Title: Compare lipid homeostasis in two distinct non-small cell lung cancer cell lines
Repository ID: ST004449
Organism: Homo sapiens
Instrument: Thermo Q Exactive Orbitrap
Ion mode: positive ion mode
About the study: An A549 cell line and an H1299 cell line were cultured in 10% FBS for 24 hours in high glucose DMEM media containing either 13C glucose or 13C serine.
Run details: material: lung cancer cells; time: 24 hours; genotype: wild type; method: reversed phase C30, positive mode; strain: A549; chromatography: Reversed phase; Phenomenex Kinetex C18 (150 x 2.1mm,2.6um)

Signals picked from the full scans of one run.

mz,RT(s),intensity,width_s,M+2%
786.7087,1849,2.6e5,27,-
492.3320,1849,2.5e5,33,-
801.7265,1849,2.3e5,29,-
466.3797,1849,1.9e5,19,-
905.6989,1849,1.9e5,22,-
671.6090,1850,7.2e5,515,-
772.7286,1850,4.1e5,70,-
417.3766,1850,2.6e5,41,-
1312.1919,1850,2.3e5,27,-
815.7795,1850,2.0e5,8,-
643.5779,1850,1.9e5,49,-
309.2268,1850,2.8e5,30,-
830.7711,1850,2.7e5,89,-
1026.9545,1850,2.6e5,36,-
770.7147,1850,1.8e5,8,-
478.3882,1851,5.0e5,85,-
547.2885,1851,4.8e5,86,-
798.6908,1851,2.0e5,16,-
283.2628,1852,8.4e5,156,-
420.3469,1852,4.3e5,64,-
777.7198,1852,2.1e5,17,-
223.0635,1852,1.9e5,7,-
802.7029,1852,1.8e5,9,-
433.3305,1853,2.3e5,90,-
697.5871,1853,2.0e5,14,-
402.3568,1854,2.4e5,79,-
709.6128,1854,2.3e5,31,-
712.6417,1854,1.8e5,20,-
500.3790,1855,3.2e5,25,-
715.6345,1855,2.7e5,18,-
433.3430,1855,2.3e5,55,-
1056.9645,1855,3.2e5,43,-
606.4683,1855,2.4e5,9,-
710.5174,1855,2.3e5,42,-
1021.8316,1855,2.1e5,69,-
211.0309,1856,5.6e5,301,-
442.3009,1856,2.0e5,24,-
241.2272,1857,2.0e5,12,-
664.6438,1858,9.3e5,421,-
965.8640,1858,6.5e5,154,-
897.6536,1858,2.7e5,8,-
643.6044,1858,2.7e5,141,-
525.4701,1858,2.3e5,8,-
922.7039,1858,2.2e5,64,-
593.5687,1858,2.2e5,21,-
457.2411,1858,1.9e5,39,-
615.4871,1859,2.2e5,8,-
439.2115,1860,2.0e5,25,-
1007.8629,1861,2.4e5,14,-
577.9494,1861,1.9e5,7,-
513.3042,1862,7.0e5,388,-
355.2882,1863,3.7e5,22,-
1027.9596,1863,2.4e5,9,-
763.7039,1864,2.3e5,38,-
457.2711,1864,2.0e5,4,-
772.6931,1864,2.0e5,22,-
498.2845,1864,1.9e5,20,-
716.6915,1865,2.5e5,11,-
1021.8318,1867,2.0e5,9,-
770.7164,1867,1.9e5,8,-
548.4268,1868,3.0e5,27,-
490.3845,1868,2.4e5,40,-
387.3446,1868,2.0e5,18,-
999.9243,1868,1.9e5,15,-
606.4681,1870,3.5e5,8,-
797.7235,1870,3.0e5,75,-
938.6986,1870,2.3e5,7,-
897.6563,1871,3.7e5,14,-
904.6937,1871,3.3e5,153,-
546.2849,1872,1.2e6,502,-
1057.9683,1872,2.3e5,10,-
690.6417,1872,1.8e5,7,-
326.3132,1872,2.8e5,13,-
519.4052,1872,2.6e5,18,-
330.1625,1872,2.4e5,44,-
443.1829,1872,2.3e5,52,-
404.2440,1872,2.2e5,13,-
430.3889,1872,2.2e5,23,-
609.5929,1872,2.1e5,17,-
434.2748,1873,3.5e5,97,-
367.2689,1873,1.9e5,10,-
937.6956,1874,3.5e5,44,-
755.7427,1874,2.2e5,16,-
679.6702,1875,3.0e5,17,-
1041.9280,1875,2.3e5,41,-
791.7354,1875,2.2e5,31,-
1008.9627,1876,2.1e5,5,-
387.3449,1876,2.1e5,37,-
392.2641,1877,6.0e5,311,-
757.6968,1877,2.3e5,33,-
479.3925,1877,2.0e5,12,-
763.7042,1878,2.4e5,19,-
1007.8627,1878,1.9e5,13,-
720.6227,1878,1.8e5,4,-
384.2954,1878,3.5e5,55,-
452.2429,1878,1.9e5,59,-
256.2463,1879,2.9e5,47,-
697.5882,1879,2.4e5,58,-
273.0967,1879,2.2e5,165,-
773.7311,1879,2.1e5,24,-
817.7221,1879,2.0e5,22,-
315.2528,1879,1.9e5,28,-
672.6130,1880,4.3e5,14,-
789.6128,1881,3.1e5,42,-
493.4796,1881,2.0e5,9,-
739.7036,1882,1.0e6,299,-
405.2267,1882,3.1e5,14,-
404.3524,1882,2.7e5,7,-
673.5295,1882,2.1e5,19,-
716.6392,1882,2.0e5,4,-
941.8548,1883,2.9e5,9,-
408.2856,1883,2.3e5,14,-
847.6547,1883,2.3e5,20,-
789.7270,1883,1.9e5,31,-
635.4890,1884,2.2e5,18,-
777.7196,1884,2.4e5,44,-
651.6409,1884,2.4e5,33,-
565.5373,1884,2.3e5,67,-
1246.1611,1884,2.0e5,7,-
735.6700,1886,2.0e5,7,-
726.6111,1887,1.8e5,4,-
998.9225,1889,2.3e5,24,-
1021.8323,1889,2.5e5,14,-
370.3508,1890,1.9e5,8,-
490.3843,1891,2.0e5,4,-
1016.9247,1891,1.9e5,10,-
971.8948,1891,1.8e5,6,-
525.4699,1893,2.7e5,36,-
1008.9630,1893,2.1e5,8,-
727.6875,1893,2.0e5,8,-
802.7028,1893,1.9e5,33,-
1246.1649,1893,1.8e5,10,-
1311.1892,1894,2.4e5,25,-
615.4880,1894,2.0e5,13,-
554.3481,1895,2.1e5,39,-
791.7350,1896,2.1e5,13,-
786.7437,1896,2.0e5,23,-
232.0966,1896,2.0e5,31,-
1020.7780,1896,1.9e5,6,-
1042.9485,1897,1.1e6,572,-
962.7352,1897,2.6e5,121,-
370.3507,1898,2.3e5,14,-
1312.1917,1898,1.9e5,10,-
329.1592,1899,9.4e5,534,-
473.1587,1899,3.9e5,9,-
694.4968,1899,2.4e5,36,-
593.5689,1899,2.3e5,6,-
367.2688,1899,2.0e5,25,-
715.6595,1900,7.7e5,372,-
665.0116,1900,2.0e5,10,-
440.3576,1900,1.9e5,32,-
724.7300,1900,3.2e5,13,-
404.2444,1900,2.2e5,6,-
772.6927,1902,2.6e5,8,-
786.7087,1902,2.4e5,27,-
284.2665,1902,1.9e5,7,-
732.5467,1903,2.1e5,25,-
851.6193,1903,2.1e5,8,-
287.2149,1904,3.7e5,126,-
514.3067,1904,2.0e5,18,-
716.6917,1905,2.6e5,32,-
739.7466,1905,1.8e5,55,-
672.5258,1906,4.4e5,94,-
240.2514,1906,4.1e5,38,-
646.6339,1906,3.9e5,7,-
941.8554,1906,2.7e5,21,-
709.6130,1906,2.5e5,42,-
763.7043,1906,2.4e5,41,-
720.5115,1906,2.2e5,37,-
519.9078,1906,1.9e5,11,-
259.1538,1907,1.0e6,578,-
715.6330,1907,3.0e5,15,-
795.7081,1907,2.8e5,51,-
433.3432,1907,2.1e5,57,-
400.3207,1908,8.7e5,541,-
422.2535,1908,3.2e5,42,-
609.5932,1908,2.0e5,22,-
815.7796,1909,2.3e5,41,-
757.6969,1909,2.1e5,22,-
664.5092,1909,2.0e5,15,-
331.2166,1909,1.9e5,31,-
800.7240,1910,4.2e5,127,-
722.5276,1910,2.8e5,14,-
1246.1646,1910,2.0e5,8,-
401.3243,1911,2.8e5,27,-
498.3999,1911,2.3e5,49,-
1057.9676,1911,2.7e5,33,-
781.6924,1911,2.4e5,78,-
467.2622,1911,2.4e5,51,-
461.2897,1912,4.6e5,33,-
952.8889,1912,2.7e5,42,-
789.7271,1913,2.5e5,12,-
786.7082,1913,1.8e5,14,-
519.4054,1914,2.9e5,29,-
479.3920,1914,2.3e5,50,-
764.6775,1916,2.3e5,11,-
497.4388,1916,1.9e5,36,-
846.6516,1917,4.3e5,59,-
710.5173,1917,2.5e5,6,-
404.2448,1917,2.0e5,9,-
